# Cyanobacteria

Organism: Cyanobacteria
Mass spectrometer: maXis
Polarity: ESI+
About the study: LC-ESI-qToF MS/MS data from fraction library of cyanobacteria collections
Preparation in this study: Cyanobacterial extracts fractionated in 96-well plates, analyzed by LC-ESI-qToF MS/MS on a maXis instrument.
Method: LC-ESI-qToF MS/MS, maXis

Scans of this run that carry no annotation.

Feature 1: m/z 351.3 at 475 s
mz,intensity
351.3,100
349.2,6
349.2,9
335.2,5
334.2,5
333.2,18
329.0,5
311.6,6
310.3,5
309.0,5
306.2,9
299.9,6
293.2,5
291.2,5
279.2,5
249.1,8
236.1,5
235.1,9
221.1,6
214.4,6
210.1,7
202.9,5
197.1,9
195.1,12
181.1,10
180.2,5
180.1,16
179.1,6
179.1,15
178.1,15
177.1,46
176.1,5
154.1,5
148.0,7
135.1,6
76.1,6

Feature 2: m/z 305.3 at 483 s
mz,intensity
305.2,35
305.2,20
303.1,5
298.3,5
288.2,5
287.2,24
261.3,4
260.2,6
259.2,100
259.0,5
257.4,6
229.2,5
217.9,5
217.2,8
204.2,6
203.2,11
196.1,5
189.2,5
184.9,5
181.1,4
177.2,14
175.1,6
167.1,5
163.1,8
161.1,7
151.1,8
149.1,10
147.1,5
137.7,4
132.2,8
123.1,9
117.5,4
109.1,5
105.1,4
95.1,5
63.4,5

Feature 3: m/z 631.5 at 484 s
mz,intensity
631.5,14
629.4,10
628.3,8
598.4,13
584.2,10
580.8,9
542.8,8
537.2,8
521.3,9
499.2,10
496.9,9
431.9,12
425.9,11
415.0,8
360.9,8
352.2,10
347.3,8
345.2,23
345.2,9
334.3,11
331.3,15
329.2,15
328.2,27
327.2,100
327.0,12
326.3,8
326.2,9
294.9,8
288.9,11
263.4,9
245.1,12
229.6,10
227.0,9
220.9,9
159.0,9
117.6,8

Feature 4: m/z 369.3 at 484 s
mz,intensity
369.3,10
369.3,11
369.2,3
367.2,3
366.0,4
346.2,13
346.2,3
345.2,17
343.2,5
342.9,4
341.3,3
338.1,4
331.2,3
330.2,4
329.2,9
328.2,23
327.8,3
327.2,100
312.2,3
300.5,4
295.1,4
294.6,3
271.1,3
249.9,4
237.0,3
213.9,4
203.6,6
177.1,5
173.8,5
165.7,4
123.3,4
68.5,4

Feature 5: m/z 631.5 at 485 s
mz,intensity
631.5,17
629.4,5
583.1,3
530.1,4
529.3,3
517.3,4
489.3,4
430.9,4
424.9,4
351.3,3
347.3,4
346.2,7
345.2,17
332.1,3
331.0,4
329.2,11
328.2,31
327.2,100
325.2,3
310.0,3
306.3,3
301.1,4
292.9,4
291.0,4
288.9,6
275.2,3
265.1,4
232.6,4
227.0,6
225.1,4
206.1,5
205.6,3
186.8,3
159.0,4
145.1,3
57.0,3

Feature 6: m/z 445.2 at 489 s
mz,intensity
445.3,6
445.2,100
445.1,3
445.0,4
443.3,3
443.2,4
443.2,7
441.3,4
423.1,4
412.2,3
407.2,5
386.7,4
384.2,4
372.4,3
370.2,4
360.0,4
357.1,4
354.1,3
338.1,3
336.4,3
333.0,4
331.0,3
320.8,4
289.2,5
288.9,4
274.1,4
270.2,3
254.1,4
253.8,5
243.9,4
242.9,8
227.0,5
203.1,4
160.9,4
156.0,4
135.1,6

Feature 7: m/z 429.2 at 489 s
mz,intensity
429.3,6
429.2,100
427.2,15
426.2,6
413.2,8
385.1,7
371.2,6
363.2,8
349.3,7
347.2,10
311.3,7
273.1,9
242.1,8
227.0,8
223.1,10
206.1,8
159.0,6
157.1,7
109.5,6

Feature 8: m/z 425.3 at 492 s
mz,intensity
425.3,100
425.2,6
425.0,7
423.8,6
423.3,6
422.2,7
416.2,9
411.3,7
403.2,5
387.3,6
386.2,6
385.2,5
383.3,9
381.2,6
375.2,7
363.3,7
359.2,5
349.3,4
331.2,7
328.2,6
309.2,7
289.9,6
288.9,11
278.7,5
270.0,6
255.2,5
251.1,6
230.1,7
220.9,5
208.1,6
151.0,5
149.0,8

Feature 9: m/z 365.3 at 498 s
mz,intensity
365.4,6
365.3,98
365.2,8
363.2,10
363.2,6
347.3,8
347.3,24
345.2,6
327.2,12
306.2,7
305.2,6
305.2,6
279.2,6
277.2,6
264.2,9
263.2,100
251.2,7
248.4,6
238.2,6
234.2,5
227.0,14
223.2,15
222.2,19
207.1,7
207.1,6
193.1,6
182.1,6
159.0,10
149.1,29
123.1,7
123.0,10
119.2,6
110.0,13
86.6,7
79.2,6
61.8,6

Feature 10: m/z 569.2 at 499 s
mz,intensity
569.4,8
569.2,100
541.0,8
534.9,8
530.2,9
498.9,8
489.4,8
483.8,8
477.8,10
371.1,9
362.9,5
331.1,9
294.9,10
267.2,8
263.1,13
235.1,8
227.0,10
227.0,15
225.1,16
161.1,10
93.7,8

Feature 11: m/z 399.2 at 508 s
mz,intensity
399.3,1
399.2,100
399.1,1
399.0,1
397.2,1
391.9,1
385.7,1
381.4,1
380.3,1
371.8,1
370.2,1
364.4,1
357.2,1
357.1,1
350.3,1
338.3,1
335.3,1
334.2,1
326.2,1
314.3,1
312.8,1
301.1,1
283.3,1
277.1,1
267.2,1
266.2,1
264.9,1
254.3,1
243.1,1
186.2,1
178.1,1
156.1,1
152.1,1
138.8,1
137.1,1
130.2,1

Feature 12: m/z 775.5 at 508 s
mz,intensity
773.5,3
622.8,3
517.8,4
495.3,3
446.3,3
440.2,3
402.2,8
401.2,15
400.2,24
399.2,100
370.3,3
366.6,3
358.4,3
347.0,3
317.1,3
278.9,4
243.1,6
242.9,5
205.1,3
193.3,3
186.9,4
157.1,5
156.1,3

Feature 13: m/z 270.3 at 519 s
mz,intensity
270.3,100
270.2,4
270.1,5
268.2,5
261.6,4
259.2,4
248.1,5
239.1,5
232.2,6
231.0,5
230.3,7
226.2,5
215.2,6
212.1,6
205.1,6
185.1,7
175.0,5
167.1,5
159.0,8
157.0,5
136.1,5
134.4,6
133.1,6
131.0,5
75.9,4
75.6,5
68.1,5

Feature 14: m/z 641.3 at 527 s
mz,intensity
641.3,100
640.9,6
639.4,10
639.3,5
638.3,5
638.1,5
604.5,6
604.4,5
598.1,6
561.1,5
550.8,5
549.4,5
503.4,5
441.9,7
440.9,6
437.2,4
424.9,6
420.9,6
415.0,4
414.3,5
371.2,4
345.2,5
337.2,4
336.3,6
301.2,4
294.9,4
292.9,6
278.2,4
243.1,5
227.0,7
220.9,4
213.4,5
203.2,7
184.9,5
165.1,4
131.1,5

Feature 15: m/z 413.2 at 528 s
mz,intensity
413.4,8
413.3,7
413.3,13
413.2,100
413.1,8
410.3,8
372.4,7
371.2,9
371.2,7
333.3,8
310.9,6
301.2,6
285.0,12
280.9,7

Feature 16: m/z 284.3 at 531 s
mz,intensity
284.3,100
276.8,3
265.5,4
264.2,4
247.2,4
243.2,3
224.2,3
221.3,3
220.5,3
217.1,3
217.1,3
207.2,3
194.9,3
181.2,3
180.0,3
169.2,3
135.1,4
93.1,4
92.2,3
88.1,3

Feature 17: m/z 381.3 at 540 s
mz,intensity
381.3,100
381.2,5
381.1,6
378.4,5
371.2,8
366.4,5
365.2,6
342.3,6
338.3,8
330.1,7
305.2,5
295.2,5
271.2,6
240.2,7
235.0,11
227.0,6
148.0,7
143.1,5
111.0,5
109.1,15
97.3,6
60.5,6

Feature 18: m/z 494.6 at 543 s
mz,intensity
494.7,7
494.6,100
492.3,6
491.3,4
477.3,4
470.2,4
457.1,6
456.1,4
454.2,4
450.8,5
448.1,4
443.2,4
431.0,5
427.8,4
423.4,4
413.2,4
384.8,5
382.3,4
381.3,8
378.8,4
371.2,4
364.1,4
356.9,6
310.2,4
309.2,6
298.4,5
294.9,4
288.8,4
242.3,5
227.0,6
220.9,4
210.2,4
174.9,4
172.1,4
139.2,4
53.6,4

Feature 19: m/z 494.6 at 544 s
mz,intensity
494.8,4
494.6,100
494.4,3
494.3,6
460.8,5
457.1,4
455.1,4
452.2,3
431.0,4
424.8,4
415.1,4
387.1,4
382.3,4
373.2,6
372.1,4
367.2,4
365.9,4
362.9,5
313.1,4
310.2,4
293.0,4
288.9,7
276.9,5
276.7,5
270.3,4
260.8,5
259.2,3
235.1,4
231.2,4
227.0,3
227.0,10
211.1,5
193.8,4
185.0,4
173.1,4
140.1,4

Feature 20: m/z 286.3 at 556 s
mz,intensity
286.3,100
286.2,4
284.3,4
284.3,19
273.6,4
272.3,3
271.4,5
270.9,3
269.3,5
249.2,4
246.1,5
238.3,4
220.9,6
217.1,4
211.6,6
184.1,5
168.6,4
162.1,4
137.1,5
135.1,4
127.1,5
100.5,5
93.1,4

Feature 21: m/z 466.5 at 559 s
mz,intensity
466.6,5
466.5,100
466.3,6
466.3,11
466.3,5
464.4,5
464.3,22
463.8,5
463.3,5
435.4,5
425.0,4
393.3,5
385.2,6
368.2,4
319.1,5
312.9,5
270.3,6
267.8,4
266.0,4
265.0,5
249.0,4
242.3,6
238.0,6
221.7,4
213.4,5
194.9,4
184.0,5
155.1,5
145.8,4
141.0,5

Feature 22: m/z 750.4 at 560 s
mz,intensity
748.4,5
713.4,6
712.4,24
711.4,10
711.4,59
711.3,6
710.4,61
709.4,100
708.6,6
707.1,8
706.7,6
701.8,6
695.3,15
693.3,13
690.4,6
680.5,7
661.3,7
659.8,6
651.4,7
522.8,6
510.3,7
488.2,8
482.9,6
456.7,6
433.4,7
386.2,10
385.2,7
360.9,9
356.9,7
353.3,6
295.3,7
273.9,6
265.1,7
253.1,6
179.1,6
68.6,8

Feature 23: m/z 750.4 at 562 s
mz,intensity
750.5,5
748.5,8
746.9,6
732.4,5
713.3,6
712.4,19
711.4,60
711.1,6
710.5,5
710.4,50
709.4,100
704.8,5
695.4,5
680.9,8
666.5,6
664.9,5
655.3,5
634.8,5
611.4,5
598.8,5
566.6,5
550.8,5
494.6,12
441.3,5
415.8,6
394.9,6
385.2,5
343.2,6
314.4,6
251.1,6
243.9,6
230.9,5
227.2,5
226.9,5
159.0,6
121.1,5

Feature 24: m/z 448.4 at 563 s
mz,intensity
448.8,7
448.6,6
448.4,100
430.4,14
393.2,11
392.2,18
372.0,6
364.2,6
343.1,6
341.6,7
334.8,6
333.2,10
333.2,6
319.2,23
318.2,67
317.2,6
304.2,6
295.1,6
283.2,6
283.2,6
278.2,7
276.2,6
275.2,6
242.9,6
240.9,6
232.2,7
206.1,14
178.9,7
167.1,6
166.1,6
150.4,6
150.1,8
114.1,7
109.6,7
100.4,7
68.6,6

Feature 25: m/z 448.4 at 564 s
mz,intensity
448.8,4
448.4,100
446.3,4
432.4,4
431.4,10
430.4,11
394.2,4
393.2,16
392.2,4
378.2,6
377.2,7
338.3,4
337.2,4
320.3,4
319.2,14
318.2,72
317.2,4
311.8,4
310.4,4
306.2,10
289.2,9
288.2,5
264.2,4
263.2,4
262.2,7
248.2,9
235.2,5
220.2,5
208.1,5
206.2,4
193.1,4
166.1,4
152.1,4
151.1,4
150.1,4
106.0,4

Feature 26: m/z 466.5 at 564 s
mz,intensity
466.9,3
466.8,5
466.5,100
466.3,4
466.3,8
464.4,12
464.2,4
463.3,3
463.3,4
459.2,4
442.2,4
440.1,5
423.0,4
410.2,6
409.2,6
408.2,11
401.3,5
389.2,4
382.3,5
370.3,4
369.9,4
367.0,5
363.9,4
335.2,4
334.2,13
331.0,4
283.1,5
212.1,5
194.9,4
193.9,5
158.1,6
157.1,4
133.2,4

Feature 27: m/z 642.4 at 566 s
mz,intensity
642.7,7
642.4,100
642.3,10
642.3,14
640.4,8
639.9,9
639.9,9
631.9,9
624.7,6
622.4,7
576.5,7
576.3,7
504.8,8
482.1,7
480.5,8
448.8,6
442.9,9
439.9,7
430.9,5
429.2,7
388.9,8
371.2,7
358.2,6
354.8,6
344.8,7
306.2,7
283.3,9
235.1,5
228.0,8
223.1,10
218.1,7
159.0,12

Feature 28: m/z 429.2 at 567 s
mz,intensity
429.2,100
427.3,5
408.4,4
393.4,6
392.4,6
273.1,5
227.0,21
220.1,20
219.1,18
218.1,95
172.1,6
116.1,11
71.0,3

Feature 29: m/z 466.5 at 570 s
mz,intensity
466.8,5
466.6,4
466.5,100
466.3,4
466.3,6
464.4,4
464.3,4
464.2,4
463.3,4
458.6,4
430.3,4
424.2,3
423.2,7
401.2,3
396.3,4
381.2,5
367.2,3
354.2,3
312.8,3
312.8,3
288.0,3
268.3,4
264.0,3
242.3,3
240.9,5
226.9,8
214.2,5
211.5,5
190.9,4
177.0,4
160.9,4
157.1,4
156.1,26
133.1,4
129.0,3
79.3,3

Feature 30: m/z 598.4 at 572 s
mz,intensity
598.8,3
598.4,100
598.2,4
596.9,4
596.6,3
596.4,3
596.3,4
595.9,8
595.6,4
587.9,4
587.4,5
587.4,4
568.3,4
563.8,5
529.5,4
446.4,4
430.9,7
377.2,3
364.2,4
362.9,4
333.1,4
315.2,4
298.2,4
288.9,4
287.2,4
235.1,3
228.7,5
227.9,4
227.0,12
214.9,4
193.1,4
189.0,5
177.1,4
174.2,3
173.1,4
133.7,4

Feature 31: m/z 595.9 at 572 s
mz,intensity
596.3,55
595.9,83
594.4,58
593.9,67
593.4,80
587.9,75
587.4,75
553.5,57
463.2,62
446.9,55
427.1,52
362.9,43
349.7,80
315.2,100
292.9,57
254.1,55
252.9,67
249.2,54
226.9,57
220.9,65
213.0,58
161.1,68
121.0,52
120.6,71

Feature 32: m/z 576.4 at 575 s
mz,intensity
576.6,8
576.5,9
576.4,100
576.1,9
573.4,19
565.9,8
565.4,7
552.0,10
515.4,7
512.8,7
512.2,8
505.8,9
493.2,9
484.4,10
473.3,9
458.2,7
448.3,11
415.3,7
397.1,9
380.3,8
346.2,8
306.9,13
260.9,9
227.0,11
201.1,8
195.1,9
125.1,9

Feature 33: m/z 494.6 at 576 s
mz,intensity
494.9,3
494.7,3
494.6,100
494.4,5
493.0,3
492.6,5
492.3,3
491.2,8
461.0,3
453.8,3
446.8,3
427.5,3
425.1,3
409.8,3
394.3,3
386.9,3
381.3,3
333.8,3
309.6,4
307.1,3
288.9,3
284.9,3
242.3,4
239.1,3
227.0,12
224.1,4
220.9,3
219.2,3
210.1,3
210.0,3
205.2,3
169.4,3
163.7,4
159.0,7
157.0,3
150.1,4

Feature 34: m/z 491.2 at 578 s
mz,intensity
491.3,66
491.2,100
489.4,36
489.3,74
489.3,29
465.3,32
446.2,30
434.5,38
425.1,39
407.1,34
356.9,30
316.8,44
301.2,39
288.9,50
278.2,43
243.3,40
227.0,71
220.2,42
210.7,35

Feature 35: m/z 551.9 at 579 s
mz,intensity
552.3,44
551.9,76
549.9,81
549.3,60
549.3,61
543.4,71
529.0,94
489.2,61
483.5,71
441.3,65
437.5,60
385.2,58
356.9,100
290.1,60
216.9,56
199.1,84
178.1,60
133.1,87
126.5,77

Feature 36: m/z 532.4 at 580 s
mz,intensity
532.4,100
530.4,5
529.4,9
529.3,5
524.3,5
521.4,5
513.2,5
486.0,5
466.9,5
465.3,5
465.2,5
454.3,5
453.8,6
429.2,5
415.3,5
413.1,5
402.8,6
387.0,6
329.3,5
317.7,5
313.2,5
311.0,5
299.2,6
265.2,5
226.9,8
223.8,5
223.0,5
221.1,5
216.5,5
173.2,6
172.1,6
166.1,5
165.1,6
159.0,6
151.9,5
144.1,5

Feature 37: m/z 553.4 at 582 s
mz,intensity
553.4,100
553.3,5
553.1,4
551.9,5
551.8,4
551.4,12
551.3,4
550.7,4
550.6,6
543.9,4
543.4,5
535.9,4
535.3,4
520.0,4
492.5,4
487.3,4
438.2,6
421.0,4
357.2,5
301.7,5
299.2,4
295.2,4
284.8,4
282.3,4
251.7,4
244.9,4
243.2,5
228.1,4
219.1,4
214.2,5
197.2,4
173.2,4
166.1,5
159.0,4

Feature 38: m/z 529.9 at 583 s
mz,intensity
529.8,100
527.4,38
527.3,77
527.2,63
526.4,49
524.4,61
521.9,55
521.4,59
503.2,63
497.2,56
496.3,52
473.3,62
465.2,54
434.3,54
392.0,52
383.3,69
363.2,51
329.2,59
301.0,68
233.2,58
227.0,49
221.2,49
210.1,82
175.1,59
174.9,55
156.1,55

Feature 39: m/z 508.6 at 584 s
mz,intensity
508.6,100
508.3,12
506.6,25
506.3,15
505.6,13
501.4,10
499.9,18
492.6,10
469.8,12
465.4,12
439.2,16
438.2,17
426.1,17
372.2,14
371.2,12
367.8,20
367.2,14
352.3,14
333.2,14
317.2,13
306.9,12
268.3,14
256.3,18
252.9,16
240.9,17
232.1,19
226.9,23
201.9,17
162.9,13
135.1,13

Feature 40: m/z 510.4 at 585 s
mz,intensity
510.6,10
510.5,4
510.3,100
510.2,4
508.9,5
508.6,51
508.3,5
507.8,4
507.3,4
499.4,5
495.7,3
495.4,5
483.8,4
474.8,4
467.2,4
455.5,4
443.9,3
397.2,3
385.2,4
373.7,4
373.2,5
366.9,3
362.9,4
361.8,4
341.2,4
338.4,3
306.9,5
270.3,4
227.0,6
218.1,4
199.1,3
166.1,5
156.1,4
140.0,3
106.4,3
105.1,4
